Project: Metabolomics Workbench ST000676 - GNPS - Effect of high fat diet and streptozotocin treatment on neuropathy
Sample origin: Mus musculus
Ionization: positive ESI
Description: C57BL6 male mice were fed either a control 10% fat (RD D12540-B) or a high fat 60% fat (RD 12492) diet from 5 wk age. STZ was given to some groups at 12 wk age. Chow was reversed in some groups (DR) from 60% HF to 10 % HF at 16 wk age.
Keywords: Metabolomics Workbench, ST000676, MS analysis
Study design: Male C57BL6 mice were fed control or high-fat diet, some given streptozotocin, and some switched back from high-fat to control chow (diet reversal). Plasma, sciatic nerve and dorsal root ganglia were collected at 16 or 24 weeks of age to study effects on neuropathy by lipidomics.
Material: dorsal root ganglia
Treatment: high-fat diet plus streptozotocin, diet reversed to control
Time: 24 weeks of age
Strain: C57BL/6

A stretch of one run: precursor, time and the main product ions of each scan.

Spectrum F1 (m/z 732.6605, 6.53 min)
730.271 8
714.602 17
185.075 43
184.073 100
125.000 8

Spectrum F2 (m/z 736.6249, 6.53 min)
734.227 6
595.509 5
398.245 7
339.290 13
186.077 18
185.076 42
184.073 100

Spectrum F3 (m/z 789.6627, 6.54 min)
731.610 78
605.550 44
604.538 100
603.531 11
184.074 19

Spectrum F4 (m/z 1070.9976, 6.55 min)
1071.007 13
731.604 100
184.072 11

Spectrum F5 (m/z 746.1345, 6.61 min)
728.598 63
727.591 100
566.541 15
565.540 37
549.489 43
547.527 35
313.274 30
311.259 26
264.269 19
184.072 60

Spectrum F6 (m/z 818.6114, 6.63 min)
818.615 77
760.589 100
677.551 7
633.576 5
184.073 19

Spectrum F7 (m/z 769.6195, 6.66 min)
761.591 68
760.585 85
628.540 100
627.537 9
185.077 6
184.073 48

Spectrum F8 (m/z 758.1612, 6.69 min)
185.075 6
184.072 100

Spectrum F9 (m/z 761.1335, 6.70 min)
185.074 11
184.072 100
124.999 9
86.097 4

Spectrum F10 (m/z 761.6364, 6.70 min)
759.160 23
497.342 5
185.074 41
184.961 6
184.856 6
184.072 100
124.999 11
86.097 5

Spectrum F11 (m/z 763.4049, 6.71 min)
761.161 5
186.077 31
185.076 43
184.073 100

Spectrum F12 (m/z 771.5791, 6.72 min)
760.589 35
753.610 100
723.501 4
591.552 32
590.554 6
573.544 28
572.544 5
263.256 7
262.254 10
184.073 17

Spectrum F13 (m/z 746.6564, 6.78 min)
584.564 100
577.520 9
566.553 70
548.544 4
185.076 4
184.073 36

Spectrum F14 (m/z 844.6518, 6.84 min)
844.653 26
786.604 100
703.564 11
184.073 12

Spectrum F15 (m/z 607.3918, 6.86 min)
607.394 100
590.487 10
590.453 4
572.478 8
551.335 46
495.266 63
439.203 18
383.163 5
383.127 6
327.084 5

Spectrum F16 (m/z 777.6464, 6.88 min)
777.641 100
636.544 29
592.576 14
391.282 10
390.279 17
388.295 28
387.291 23
362.279 9
361.276 8
184.073 39

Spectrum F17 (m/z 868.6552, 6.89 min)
810.605 100
727.569 5
683.599 43
184.073 10

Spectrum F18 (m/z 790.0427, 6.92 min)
605.553 100
186.077 5
185.076 6
184.072 15

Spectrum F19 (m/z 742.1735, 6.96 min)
725.507 22
724.613 61
683.493 57
627.536 62
603.544 12
601.525 100
562.556 21
544.545 11
537.523 10
278.287 14

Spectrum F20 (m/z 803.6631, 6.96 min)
745.591 100
744.552 13
662.566 28
604.542 32
603.533 20
416.323 14
415.321 10
390.309 10
389.311 9
184.073 55

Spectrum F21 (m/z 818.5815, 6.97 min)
818.588 61
760.589 14
677.554 42
633.584 100

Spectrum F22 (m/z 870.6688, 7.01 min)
812.617 63
685.612 100
184.072 7

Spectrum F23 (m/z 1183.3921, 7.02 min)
1183.389 100
1173.771 12
1173.269 14
1123.728 11
1120.693 50
1120.359 41
1087.675 12
1050.196 14
993.653 11
937.109 14

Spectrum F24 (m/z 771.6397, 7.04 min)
630.555 100
629.547 11
628.539 4
184.073 35

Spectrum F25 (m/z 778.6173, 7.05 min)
720.589 100
637.557 66
605.548 8
391.284 10
390.277 9
389.302 15
388.296 21
387.289 14
339.291 8
184.074 34

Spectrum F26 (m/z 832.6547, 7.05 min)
774.603 100
184.073 15

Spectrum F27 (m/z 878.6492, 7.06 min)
878.649 30
820.625 25
798.683 28
796.606 4
780.673 100
747.614 6
618.622 17
600.613 5
264.269 10

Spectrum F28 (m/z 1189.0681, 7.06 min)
1183.723 100
1183.386 64
1178.049 8
1173.774 8
1120.705 36
1120.361 22
1087.674 8
1050.189 9
993.668 7
937.113 10

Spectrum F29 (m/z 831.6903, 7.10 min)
831.692 100
813.695 8
773.624 22
748.613 5
746.603 7
744.581 4
669.658 11
646.576 5
603.536 8
184.074 14

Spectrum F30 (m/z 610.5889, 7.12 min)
610.590 100
592.567 30
575.497 7
574.562 8
562.556 3
534.526 5
312.263 2
264.269 13
252.270 2
59.063 16

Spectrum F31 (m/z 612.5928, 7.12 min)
612.593 100
595.546 3
594.581 26
577.522 49
576.560 5
339.293 13
313.274 14
265.274 9
264.271 5
59.065 8

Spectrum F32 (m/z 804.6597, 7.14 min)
804.650 44
746.608 100
703.553 7
619.568 9
184.073 13

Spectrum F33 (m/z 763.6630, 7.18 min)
761.165 10
185.075 40
184.072 100
124.999 7

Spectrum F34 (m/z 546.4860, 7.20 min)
546.490 100
528.481 73
380.386 15
338.380 37

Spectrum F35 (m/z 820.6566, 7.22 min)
762.603 100
679.563 23
635.591 7
184.072 17

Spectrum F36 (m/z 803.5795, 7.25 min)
803.586 100
702.538 5
662.577 5
579.536 30
419.316 7
418.312 7
386.275 18
385.274 16
339.295 6
184.073 38

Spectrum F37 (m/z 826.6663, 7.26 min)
808.663 77
767.500 16
766.508 100
664.623 77
646.612 57
645.600 9
628.603 14
628.576 6
627.588 6
184.075 10

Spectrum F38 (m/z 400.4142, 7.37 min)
400.412 100
354.351 2
344.352 45
282.318 26
59.055 3

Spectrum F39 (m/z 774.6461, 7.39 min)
774.652 65
633.576 4
612.595 100
594.585 57
576.575 6
284.297 4
184.074 16

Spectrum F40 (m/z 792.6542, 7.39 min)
775.655 100
651.541 37
613.597 96
612.589 16
607.559 38
595.583 51
594.587 9
186.079 12
185.076 13
184.073 38

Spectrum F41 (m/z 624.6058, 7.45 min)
624.608 100
606.586 43
588.575 14
576.584 2
548.540 3
353.269 2
282.280 2
264.269 13
250.250 3
59.063 9

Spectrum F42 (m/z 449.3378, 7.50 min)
449.341 100
368.353 2
59.063 45

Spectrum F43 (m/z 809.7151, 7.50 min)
791.660 100
647.619 8
629.607 54
628.604 10
611.596 19
265.271 9
264.268 12
263.255 5
262.253 7

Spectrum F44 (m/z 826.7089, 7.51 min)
809.671 32
808.678 11
791.663 37
685.612 4
664.626 100
646.616 72
629.603 13
628.606 7
184.073 25

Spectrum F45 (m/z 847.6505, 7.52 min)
789.624 10
662.618 100
661.614 12

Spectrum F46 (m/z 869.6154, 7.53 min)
869.608 100
811.666 6
809.666 1
782.574 2
684.605 15
683.607 1
683.586 2
662.619 4
207.998 6
184.072 2

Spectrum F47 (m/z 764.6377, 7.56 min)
663.457 100
607.392 39
551.330 27
495.267 21
439.205 5
184.074 4
102.129 46

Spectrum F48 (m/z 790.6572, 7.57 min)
628.610 5
610.595 10
605.553 100
264.269 9
262.253 7
186.078 5
185.076 12
184.074 40

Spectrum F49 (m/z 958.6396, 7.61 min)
680.482 15
663.455 100
607.394 15
551.329 6

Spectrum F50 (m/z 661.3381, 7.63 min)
644.533 83
626.526 50
362.278 22
361.273 21
340.293 98
339.290 100
288.241 21
287.236 21
270.228 13
269.225 11

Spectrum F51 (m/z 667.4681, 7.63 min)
667.461 100
649.636 10
611.409 24
610.428 4
610.402 6
555.339 17
554.334 15
499.283 15
498.274 15
497.270 7

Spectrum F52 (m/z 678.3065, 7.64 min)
661.546 50
661.449 63
661.435 100
580.545 65
580.530 59
563.518 35
495.273 44
291.236 25
177.112 20
89.060 9

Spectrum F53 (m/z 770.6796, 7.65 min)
752.641 100
608.600 5
590.587 40
572.576 13
264.268 22
250.254 4

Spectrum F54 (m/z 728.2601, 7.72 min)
687.469 4
587.537 28
462.296 6
390.276 38
339.290 100
292.303 4

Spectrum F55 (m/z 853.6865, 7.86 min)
853.677 100
835.689 71
794.603 3
794.573 4
673.634 19
655.625 17
265.271 3
264.266 3
184.074 3

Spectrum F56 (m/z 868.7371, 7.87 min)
868.737 100
810.684 9
792.674 34
648.633 2
630.619 14
612.609 4
264.269 4
59.063 3

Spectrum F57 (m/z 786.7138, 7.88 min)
768.665 100
624.620 5
606.612 32
605.606 11
604.603 5
588.600 10
266.275 4
265.272 12
264.269 12

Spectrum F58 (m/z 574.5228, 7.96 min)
574.521 100
556.509 61
380.392 16
338.380 29
279.161 13
205.087 5
149.023 5

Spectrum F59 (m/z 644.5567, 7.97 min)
644.557 100
627.540 48
626.629 6
609.539 9
609.515 5
387.285 8
385.268 6
361.274 35
311.240 20
293.226 9

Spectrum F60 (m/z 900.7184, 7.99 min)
900.707 47
842.667 100
715.662 21
184.073 9

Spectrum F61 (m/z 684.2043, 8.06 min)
684.206 100
429.090 27
400.983 2
355.071 10
341.018 18
295.100 2
281.051 3
267.001 3
221.084 5
207.033 2

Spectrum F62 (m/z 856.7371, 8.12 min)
798.685 31
780.675 100
636.629 7
618.619 45
600.608 12
264.269 12
184.074 35
59.063 10

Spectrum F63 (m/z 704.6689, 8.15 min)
704.669 100
702.381 1
646.642 2
628.629 1
628.591 3
563.542 3
339.280 1
313.275 2
184.075 3
59.063 10

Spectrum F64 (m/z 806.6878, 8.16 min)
804.121 9
644.642 11
628.653 7
626.619 24
417.329 6
278.282 7
264.266 32
186.076 19
185.076 29
184.073 100

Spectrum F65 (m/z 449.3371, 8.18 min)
449.339 100
419.327 9
410.333 6
368.338 8
59.063 96

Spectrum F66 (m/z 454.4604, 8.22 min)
454.463 100
437.436 3
424.475 9
413.289 4
413.262 5
398.395 18
380.388 53
354.374 3
352.406 3
338.379 8

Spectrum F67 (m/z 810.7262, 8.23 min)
808.092 4
792.673 5
648.630 53
632.634 27
630.618 100
618.619 21
384.384 8
282.280 5
264.268 37
252.268 9

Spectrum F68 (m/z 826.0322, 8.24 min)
810.672 5
807.688 100
664.658 9
645.631 31
644.650 6
630.623 10
627.633 10
264.271 5
263.255 6
262.254 11

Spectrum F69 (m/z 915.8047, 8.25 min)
915.796 100
857.685 62
857.643 6
828.698 4
828.668 5
815.697 7
810.680 31
648.616 9
630.607 6
184.070 10

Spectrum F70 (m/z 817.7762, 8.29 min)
815.094 6
799.698 14
186.077 17
185.076 43
184.073 100
125.000 4

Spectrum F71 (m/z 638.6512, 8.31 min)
638.648 100
620.637 47
603.538 27
602.629 2
341.306 10
339.294 7
337.276 7
284.298 4
266.289 2

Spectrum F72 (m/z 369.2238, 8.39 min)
369.219 73
324.315 51
286.107 32
282.325 95
268.128 62
161.132 100
111.121 10

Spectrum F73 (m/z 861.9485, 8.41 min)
861.955 31
844.717 23
826.705 40
803.645 4
676.635 29
664.658 10
662.624 6
646.645 7
354.410 100

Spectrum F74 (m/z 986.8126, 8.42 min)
986.810 100
926.664 17
871.688 2
845.680 2
844.686 7
184.073 2
175.119 36

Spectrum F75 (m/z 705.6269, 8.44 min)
705.624 100
687.525 40
604.614 82
604.591 83
600.494 19
579.340 18
420.264 39
354.424 20
354.411 14
184.073 18

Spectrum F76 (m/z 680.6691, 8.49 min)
680.667 13
663.456 100
607.394 31
575.504 39
551.329 24
495.267 20
409.333 7
407.316 37
383.315 26
381.303 5

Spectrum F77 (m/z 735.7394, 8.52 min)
735.736 80
718.536 78
700.540 11
653.554 13
630.630 14
339.290 72
282.278 74
185.075 25
184.073 100
88.114 16

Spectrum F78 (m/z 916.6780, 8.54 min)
916.677 100
858.694 32
857.604 11
733.617 9
652.656 2
184.072 3

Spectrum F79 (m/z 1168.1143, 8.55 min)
1168.123 100
870.684 9
646.528 7
632.621 4
522.595 7
354.409 96

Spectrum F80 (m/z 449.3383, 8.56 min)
449.342 100
59.062 49

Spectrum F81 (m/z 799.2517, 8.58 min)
799.261 100
781.694 98
781.658 27
619.635 11
618.639 14
392.296 29
391.284 49
264.268 23
184.073 38
149.023 24

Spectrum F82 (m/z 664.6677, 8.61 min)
664.672 100
647.674 7
646.654 58
608.397 45
607.390 7
552.333 33
496.269 30
495.268 13
440.207 10
264.268 14

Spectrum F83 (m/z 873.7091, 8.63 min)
873.712 100
856.726 50
838.716 74
815.705 5
694.675 3
688.632 13
676.658 26
658.649 19
646.651 3
184.072 7

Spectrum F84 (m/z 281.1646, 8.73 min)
281.165 22
207.092 15
206.091 7
205.084 5
151.028 100
150.026 79
149.022 62
122.031 4
121.029 5

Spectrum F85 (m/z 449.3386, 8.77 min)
59.062 100

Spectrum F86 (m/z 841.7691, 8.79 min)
823.724 100
679.678 6
661.670 38
660.668 7
643.659 12
265.271 7
264.268 12

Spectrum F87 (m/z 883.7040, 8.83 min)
883.707 30
873.716 8
872.712 100
835.618 13
711.629 9
184.073 12

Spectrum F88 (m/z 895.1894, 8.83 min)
895.197 41
836.625 69
835.623 100
712.627 49
711.626 93
690.652 9
689.647 24
146.981 13

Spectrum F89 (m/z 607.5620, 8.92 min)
607.569 100
589.615 37
551.326 7
549.577 11
548.592 7
520.546 83
339.292 7
312.329 13
284.293 13
88.113 8

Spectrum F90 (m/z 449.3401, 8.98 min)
449.339 100
59.062 46

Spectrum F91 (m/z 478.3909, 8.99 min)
478.393 84
88.113 100

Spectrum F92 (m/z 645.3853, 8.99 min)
627.628 100
627.566 13
610.466 53
298.313 18
59.074 12

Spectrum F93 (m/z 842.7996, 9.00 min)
680.690 17
662.683 9
452.520 100
184.073 10

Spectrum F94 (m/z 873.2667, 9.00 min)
870.922 7
185.076 17
184.073 100
124.999 5

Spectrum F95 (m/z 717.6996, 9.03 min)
717.700 100
700.598 39
659.685 2
659.652 2
659.627 2
576.525 2
430.306 2
326.382 2
184.074 17
59.063 6

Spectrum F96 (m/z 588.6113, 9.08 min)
588.612 100
339.402 1
324.359 13
314.279 1
296.326 2
268.301 4
266.289 1
254.292 1
149.131 1
69.070 1

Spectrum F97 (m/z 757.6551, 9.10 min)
739.634 13
698.487 21
675.615 8
603.551 20
574.488 10
479.538 100
478.551 18
478.528 43
184.069 12
59.062 26

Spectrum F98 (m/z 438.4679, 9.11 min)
438.470 100
403.261 4
378.138 17
377.124 3
284.333 14
272.289 2
261.041 6
173.046 2
102.129 2
83.088 2

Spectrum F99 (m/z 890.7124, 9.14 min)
886.735 39
873.740 15
872.714 43
855.745 100
803.559 16
705.668 16
601.518 40
575.501 30
573.488 30
184.072 29

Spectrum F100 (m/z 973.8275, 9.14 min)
973.827 25
886.729 100
872.710 53
184.072 7
